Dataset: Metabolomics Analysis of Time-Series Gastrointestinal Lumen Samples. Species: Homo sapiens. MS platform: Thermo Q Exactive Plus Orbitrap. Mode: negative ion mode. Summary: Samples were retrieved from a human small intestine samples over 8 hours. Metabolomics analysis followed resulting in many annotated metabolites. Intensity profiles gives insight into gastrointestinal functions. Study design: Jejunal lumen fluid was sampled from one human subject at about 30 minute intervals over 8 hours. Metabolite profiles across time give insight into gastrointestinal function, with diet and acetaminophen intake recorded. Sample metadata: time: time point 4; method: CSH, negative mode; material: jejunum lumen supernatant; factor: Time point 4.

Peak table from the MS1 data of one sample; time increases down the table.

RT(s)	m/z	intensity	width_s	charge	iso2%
696	619.0183	6.5e4	3	-	-
697	426.9808	3.4e5	66	-	-
697	480.9880	1.5e5	9	-	-
697	418.9660	1.3e5	7	-	-
697	196.0238	8.0e4	4	-	-
697	274.9710	6.9e4	4	-	-
697	210.9306	1.4e5	5	-	-
698	215.0812	7.4e4	8	-	-
698	470.0309	6.6e4	5	-	-
698	404.9503	6.5e4	3	-	-
698	332.9945	1.6e5	4	-	-
698	482.3318	8.2e4	14	-	-
698	217.0379	6.6e4	4	-	-
699	445.2203	1.7e5	2	-	-
699	934.7260	1.3e5	8	-	-
699	129.9742	6.9e4	16	-	-
699	388.9574	6.2e4	3	-	-
699	316.9834	2.8e5	12	-	-
699	358.9451	2.4e5	18	-	-
699	482.9847	1.9e5	2	-	-
699	213.0891	1.6e5	4	-	-
699	494.9194	1.3e5	13	-	-
699	290.1753	6.4e4	3	-	-
699	300.9113	6.2e4	4	-	-
699	242.9845	5.8e4	5	-	-
700	212.0996	1.8e5	12	-	-
700	140.9790	7.1e4	6	-	-
700	212.0516	2.4e5	9	-	-
700	155.9455	6.0e4	10	-	-
701	138.0181	1.3e5	9	-	-
701	350.9619	1.3e5	18	-	-
701	141.0472	3.2e5	6	-	-
701	135.0343	2.5e5	2	-	-
701	173.9561	1.5e5	4	-	-
701	605.0030	1.2e5	5	-	-
701	262.9263	8.1e4	7	-	-
701	495.0048	6.3e4	5	-	-
702	212.0926	4.2e5	38	-	-
702	263.0118	2.7e5	16	-	-
702	137.0260	2.1e5	6	-	-
702	374.0128	1.9e5	8	-	-
702	212.0449	1.8e5	5	-	-
702	494.9686	1.7e5	3	-	-
702	396.9704	8.5e4	11	-	-
702	564.9875	8.2e4	9	-	-
702	115.9191	1.8e5	3	-	-
702	364.9777	6.7e4	6	-	-
702	576.9230	6.3e4	2	-	-
703	141.0232	2.0e5	4	-	-
703	359.9973	8.2e4	17	-	-
703	166.9925	6.7e4	9	-	-
703	245.0672	1.4e5	9	-	-
703	359.0302	1.4e5	10	-	-
703	159.9775	1.4e5	7	-	-
703	352.9768	7.9e4	5	-	-
704	141.0454	3.5e5	13	-	-
704	194.9874	2.6e5	18	-	-
704	381.0081	4.7e5	127	-	-
704	211.2266	2.7e5	12	-	-
704	212.0959	2.5e5	13	-	-
704	212.9263	2.3e5	3	-	-
704	277.0273	1.5e5	10	-	-
704	198.9743	1.3e5	18	-	-
704	347.0101	7.5e4	4	-	-
704	132.0552	6.7e4	6	-	-
705	368.2460	4.1e5	5	-	-
705	348.9649	2.9e5	9	-	-
705	213.0891	1.9e5	5	-	-
705	370.2426	8.7e4	10	-	-
705	278.9380	7.3e4	15	-	-
705	409.2434	6.7e4	9	-	-
705	344.9781	5.0e5	47	-	-
705	334.9493	2.3e5	4	-	-
705	212.0483	2.2e5	2	-	-
705	226.0534	1.5e5	6	-	-
705	151.0386	9.3e4	10	-	-
705	394.2618	7.2e4	4	-	-
706	272.0951	2.0e5	7	-	-
706	384.9703	1.9e5	9	-	-
706	258.0785	8.9e4	5	-	-
706	136.9896	1.8e5	5	-	-
706	144.1095	7.8e4	2	-	-
706	252.9463	7.6e4	8	-	-
706	126.0908	3.3e5	5	-	-
706	365.2662	2.7e5	3	-	-
706	352.2118	2.1e5	6	-	-
706	294.1786	1.8e5	7	-	-
706	330.9624	1.7e5	3	-	-
706	209.0657	9.3e4	6	-	-
706	216.9956	9.0e4	23	-	-
706	389.2896	7.4e4	16	-	-
707	211.2253	3.4e5	3	-	-
707	619.4600	3.3e5	7	-	-
707	256.0820	3.2e5	6	-	-
707	212.9267	3.0e5	4	-	-
707	420.3217	2.9e5	12	-	-
707	450.3136	2.6e5	9	-	-
707	333.2622	1.4e5	4	-	-
707	322.9475	7.9e4	16	-	-
707	454.9532	7.6e4	5	-	-
707	269.2481	7.3e4	9	-	-
707	126.3435	7.3e4	6	-	-
707	262.9753	2.5e5	8	-	-
707	246.0604	6.9e4	4	-	-
708	141.0517	4.4e5	25	-	-
708	269.0874	3.1e5	11	-	-
708	337.2350	2.5e5	5	-	-
708	383.1736	2.2e5	5	-	-
708	137.0260	2.1e5	6	-	-
708	240.1050	1.9e5	5	-	-
708	274.1805	1.9e5	4	-	-
708	412.9654	1.7e5	4	-	-
708	159.1012	1.7e5	5	-	-
708	145.0855	8.8e4	4	-	-
708	127.0361	8.5e4	15	-	-
708	435.3412	5.8e4	2	-	-
708	298.1291	5.3e5	7	-	-
708	577.4131	5.3e5	7	1	-
708	819.6380	4.9e5	5	1	20
708	256.2354	4.6e5	10	-	-
708	344.1344	4.3e5	16	-	-
708	417.3209	2.6e5	3	-	-
708	620.4626	2.5e5	3	-	-
708	777.5907	2.4e5	8	1	-
708	892.6790	2.3e5	4	-	-
708	379.2791	2.1e5	4	-	-
708	356.2794	2.1e5	4	-	-
708	445.3523	2.0e5	5	-	-
708	227.2007	2.0e5	5	-	-
708	363.2561	2.0e5	4	-	-
708	706.5542	1.5e5	7	-	-
708	357.2822	9.1e4	5	-	-
708	220.9948	9.1e4	5	-	-
708	143.0698	9.0e4	13	-	-
708	672.4141	8.3e4	7	-	-
708	232.1693	7.6e4	4	-	-
708	402.9369	7.5e4	7	-	-
709	316.1031	5.7e5	6	-	-
709	405.3027	2.4e5	7	-	-
709	300.1253	2.0e5	7	-	-
709	126.9970	1.0e5	13	-	-
709	533.4045	9.6e4	8	-	-
709	284.2667	4.8e5	9	-	-
709	211.2271	2.1e5	3	-	-
709	398.9857	2.1e5	7	-	-
709	933.7246	1.9e5	3	-	-
709	233.1540	1.5e5	10	-	-
709	373.3133	6.8e4	4	-	-
710	140.9841	3.7e5	15	-	-
710	225.1096	2.1e5	2	-	-
710	468.9688	1.5e5	9	-	-
710	142.0218	8.9e4	5	-	-
710	320.9336	7.3e4	7	-	-
710	403.3056	1.6e5	5	-	-
710	332.2696	1.5e5	6	-	-
710	221.1536	8.7e4	5	-	-
710	409.2434	8.6e4	4	-	-
710	160.0963	7.6e4	5	-	-
711	212.0518	2.4e5	11	-	-
711	445.2201	2.2e5	7	-	-
711	234.9806	7.6e4	5	-	-
711	308.9510	7.5e4	3	-	-
711	212.0460	1.4e5	6	-	-
711	159.9774	7.3e4	9	-	-
711	429.0130	6.4e4	3	-	-
712	413.0020	1.9e5	5	-	-
712	157.0103	1.5e5	4	-	-
712	416.9526	1.4e5	4	-	-
712	125.0416	8.3e4	8	-	-
712	265.1469	6.4e4	4	-	-
712	374.9417	5.9e4	3	-	-
712	318.9794	5.8e4	2	-	-
712	213.1338	1.8e5	16	-	-
712	359.9975	8.7e4	3	-	-
712	551.0308	8.5e4	18	-	-
712	215.0807	7.0e4	4	-	-
713	469.2643	3.2e5	15	-	-
713	427.0172	1.9e5	11	-	-
713	245.0669	1.4e5	3	-	-
713	226.0534	1.4e5	11	-	-
713	347.0102	1.3e5	12	-	-
713	481.3292	4.8e5	23	-	-
713	1001.8046	2.7e5	4	-	-
713	795.5927	5.9e4	2	-	-
714	934.7268	1.5e5	12	-	-
714	391.4262	7.0e4	4	-	-
714	129.9743	6.9e4	3	-	-
714	334.1057	6.9e4	5	-	-
715	332.9946	1.6e5	4	-	-
715	320.9703	6.7e4	4	-	-
715	493.3580	6.5e4	13	-	-
715	508.3487	6.3e4	4	-	-
715	211.2266	2.3e5	11	-	-
716	212.0991	1.3e5	3	-	-
716	282.9748	1.3e5	8	-	-
716	185.0458	7.7e4	2	-	-
716	256.9563	5.8e4	4	-	-
716	1002.8079	1.6e5	3	-	-
716	435.3399	6.3e4	3	-	-
717	465.3244	2.1e5	2	-	-
